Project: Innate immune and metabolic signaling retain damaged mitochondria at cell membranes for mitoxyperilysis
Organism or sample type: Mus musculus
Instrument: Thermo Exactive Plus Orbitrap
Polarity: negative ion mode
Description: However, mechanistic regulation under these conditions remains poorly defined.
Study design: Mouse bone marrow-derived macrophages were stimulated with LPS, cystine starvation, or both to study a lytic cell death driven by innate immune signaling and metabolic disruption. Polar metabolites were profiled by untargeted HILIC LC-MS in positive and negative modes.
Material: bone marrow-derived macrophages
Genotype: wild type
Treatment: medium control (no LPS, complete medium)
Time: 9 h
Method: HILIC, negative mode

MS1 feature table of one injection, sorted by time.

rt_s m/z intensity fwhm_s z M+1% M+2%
1101 540.053 1.0e6 9 - - -
1101 241.012 8.2e5 11 - - -
1101 773.021 8.1e5 11 - - -
1101 98.956 7.6e5 7 - - -
1101 609.011 7.1e5 9 - - -
1101 644.040 6.9e5 9 - - -
1101 424.889 6.4e5 9 - - -
1101 744.106 6.3e5 9 - - -
1101 342.886 6.2e5 7 - - -
1101 726.044 6.2e5 9 - - -
1101 233.078 6.1e5 11 - - -
1101 237.091 6.1e5 14 - - -
1101 855.025 5.9e5 11 - - -
1101 684.086 4.8e5 9 - - -
1101 158.025 4.7e5 7 - - -
1101 506.892 4.3e5 9 - - -
1101 562.036 4.2e5 9 - - -
1101 260.882 4.2e5 9 - - -
1101 141.000 3.8e5 37 - - -
1101 323.015 3.8e5 11 - - -
1101 184.986 3.2e5 30 - - -
1101 827.008 3.0e5 9 - - -
1101 590.036 2.4e5 14 - - -
1101 580.955 2.4e5 9 - - -
1101 337.063 2.2e5 9 - - -
1101 773.999 1.9e5 18 - - -
1101 141.042 8.4e4 53 - - -
1101 525.027 6.3e4 11 - - -
1101 344.026 6.1e4 14 - - -
1103 570.021 1.0e6 14 - - -
1103 401.130 9.4e5 16 1 17 -
1103 466.036 8.6e5 14 - - -
1103 652.025 8.4e5 14 - - -
1103 734.029 6.8e5 11 - - -
1103 426.022 4.6e5 28 - - -
1103 548.038 4.2e5 14 - - -
1103 339.040 4.2e5 11 - - -
1103 488.017 3.7e5 16 - - -
1103 423.112 2.9e5 21 - - -
1103 155.033 2.8e5 77 - - -
1103 243.060 2.7e5 9 - - -
1103 215.033 2.2e5 9 - - -
1103 483.133 2.2e5 14 - - -
1103 530.006 1.9e5 25 - - -
1103 474.958 1.7e5 16 - - -
1103 796.025 1.6e5 7 - - -
1103 867.522 1.5e5 21 - - -
1103 370.974 1.2e5 14 - - -
1103 141.052 1.2e5 30 - - -
1103 565.137 5.8e4 11 - - -
1106 816.033 4.1e5 11 - - -
1106 88.040 3.8e5 7 - - -
1106 140.999 3.8e5 16 - - -
1106 217.083 3.5e5 9 - - -
1106 898.036 2.5e5 11 - - -
1106 141.062 2.4e5 18 - - -
1106 847.542 1.7e5 9 - - -
1106 683.535 1.6e5 16 - - -
1106 281.088 1.1e5 11 - - -
1108 746.013 9.9e5 9 - - -
1108 253.992 6.5e5 9 - - -
1108 828.017 6.1e5 14 - - -
1108 478.020 5.8e5 9 - - -
1108 141.035 4.4e5 14 - - -
1108 448.004 3.2e5 28 - - -
1108 221.067 2.9e5 23 - - -
1108 288.971 2.7e5 21 - - -
1108 612.977 1.5e5 12 - - -
1108 343.125 1.4e5 11 - - -
1110 341.109 6.5e5 25 1 10 -
1110 838.508 2.7e5 21 - - -
1110 783.029 2.7e5 42 - - -
1110 260.089 1.9e5 9 - - -
1110 482.254 1.8e5 16 - - -
1110 97.027 1.8e5 9 - - -
1110 295.005 1.5e5 21 - - -
1110 309.068 6.5e4 16 - - -
1110 480.993 5.5e4 40 - - -
1110 66.916 5.2e4 40 - - -
1113 692.976 5.7e5 33 - - -
1113 303.070 3.2e5 23 - - -
1113 879.551 3.0e5 19 - - -
1113 692.994 2.8e5 35 - - -
1113 101.061 2.2e5 32 - - -
1113 374.014 2.1e5 16 - - -
1113 456.017 2.0e5 16 - - -
1113 673.956 1.8e5 26 - - -
1113 702.029 1.6e5 12 - - -
1113 112.052 1.5e5 14 - - -
1113 80.925 1.4e5 161 - - -
1113 483.045 7.7e4 16 - - -
1113 392.955 7.5e4 40 - - -
1113 111.009 4.2e4 14 - - -
1115 799.050 7.5e5 67 1 22 -
1115 588.075 5.9e5 9 - - -
1115 632.041 3.9e5 7 - - -
1115 289.033 3.7e5 9 - - -
1115 527.991 2.0e5 26 - - -
1115 332.034 1.7e5 21 - - -
1115 255.233 1.7e5 19 - - -
1115 319.094 1.5e5 12 - - -
1115 143.071 6.9e4 35 - - -
1115 423.029 6.5e4 14 - - -
1115 185.082 5.0e4 14 - - -
1117 445.011 2.2e5 14 - - -
1117 527.013 1.7e5 12 - - -
1117 203.067 1.5e5 12 - - -
1117 504.996 1.2e5 21 - - -
1117 567.007 1.1e5 21 - - -
1117 448.131 5.9e4 16 - - -
1117 390.001 4.8e4 23 - - -
1120 549.037 8.5e5 9 - - -
1120 275.088 4.5e5 9 - - -
1120 718.049 3.6e5 58 - - -
1120 653.025 2.7e5 14 - - -
1120 140.973 2.6e5 31 - - -
1120 867.023 1.8e5 19 - - -
1120 797.547 1.6e5 23 - - -
1120 141.053 1.4e5 19 - - -
1120 509.021 1.2e5 31 - - -
1120 140.983 7.8e4 42 - - -
1120 67.622 4.7e4 26 - - -
1122 467.035 1.1e6 9 - - -
1122 735.028 4.2e5 7 - - -
1122 382.030 2.1e5 9 - - -
1122 424.977 1.6e5 12 - - -
1122 326.170 1.3e5 12 - - -
1122 398.990 6.3e4 16 - - -
1122 141.042 4.7e4 12 - - -
1124 338.066 5.5e5 9 - - -
1127 82.003 3.3e5 17 - - -
1127 319.039 1.6e5 40 - - -
1127 244.166 1.6e5 12 - - -
1127 865.034 1.5e5 19 - - -
1127 350.058 1.2e5 9 - - -
1127 141.050 1.2e5 31 - - -
1127 826.522 1.2e5 19 - - -
1127 374.006 4.9e4 24 - - -
1129 261.073 9.8e5 12 - - -
1129 478.984 6.9e5 75 1 17 -
1129 490.226 4.2e5 9 - - -
1129 283.054 3.6e5 12 - - -
1129 642.992 1.8e5 43 - - -
1129 614.049 1.5e5 31 - - -
1129 283.264 1.2e5 33 - - -
1129 821.006 1.1e5 47 - - -
1129 281.982 9.1e4 45 - - -
1129 85.595 6.5e4 65 - - -
1129 247.971 4.3e4 24 - - -
1129 703.515 4.2e4 21 - - -
1131 560.988 2.6e5 50 - - -
1131 233.978 1.4e5 9 - - -
1131 693.979 1.1e5 31 - - -
1131 724.996 1.0e5 68 - - -
1131 660.048 9.5e4 12 - - -
1131 483.045 9.3e4 17 - - -
1134 247.057 9.4e5 9 - - -
1134 269.039 7.1e5 9 - - -
1134 229.046 6.1e5 9 - - -
1134 373.024 5.5e5 7 - - -
1134 291.021 4.1e5 7 - - -
1134 423.150 4.0e5 16 - - -
1134 455.027 2.8e5 7 - - -
1134 505.153 2.3e5 16 1 18 -
1134 587.156 2.1e5 16 - - -
1134 669.160 1.8e5 14 - - -
1134 833.168 1.6e5 12 - - -
1134 215.010 1.2e5 21 - - -
1134 211.084 1.2e5 19 - - -
1134 140.009 1.1e5 17 - - -
1134 516.012 9.5e4 28 - - -
1134 267.090 5.7e4 19 - - -
1134 505.768 4.7e4 21 - - -
1136 259.022 9.6e5 14 - - -
1136 341.147 7.4e5 16 1 17 -
1136 341.026 1.9e5 14 - - -
1136 751.166 1.4e5 14 - - -
1136 141.041 1.2e5 17 - - -
1136 527.014 9.8e4 17 - - -
1136 140.983 9.7e4 36 - - -
1136 397.985 8.8e4 17 - - -
1138 477.988 1.3e5 36 - - -
1141 351.993 1.7e5 7 - - -
1141 370.974 9.9e4 12 - - -
1141 867.525 9.9e4 21 - - -
1141 702.029 9.0e4 24 - - -
1143 310.992 1.0e6 7 - - -
1143 402.995 8.6e5 12 - - -
1143 230.530 7.2e5 12 - - -
1143 175.025 3.3e5 12 - - -
1143 622.993 3.2e5 10 - - -
1143 644.974 3.2e5 10 - - -
1143 726.978 2.7e5 10 - - -
1143 113.024 2.6e5 12 - - -
1143 321.130 2.6e5 48 - - -
1143 82.003 2.6e5 19 - - -
1143 289.010 2.4e5 7 - - -
1143 141.061 2.4e5 19 - - -
1143 484.048 2.3e5 12 - - -
1143 403.134 2.2e5 12 - - -
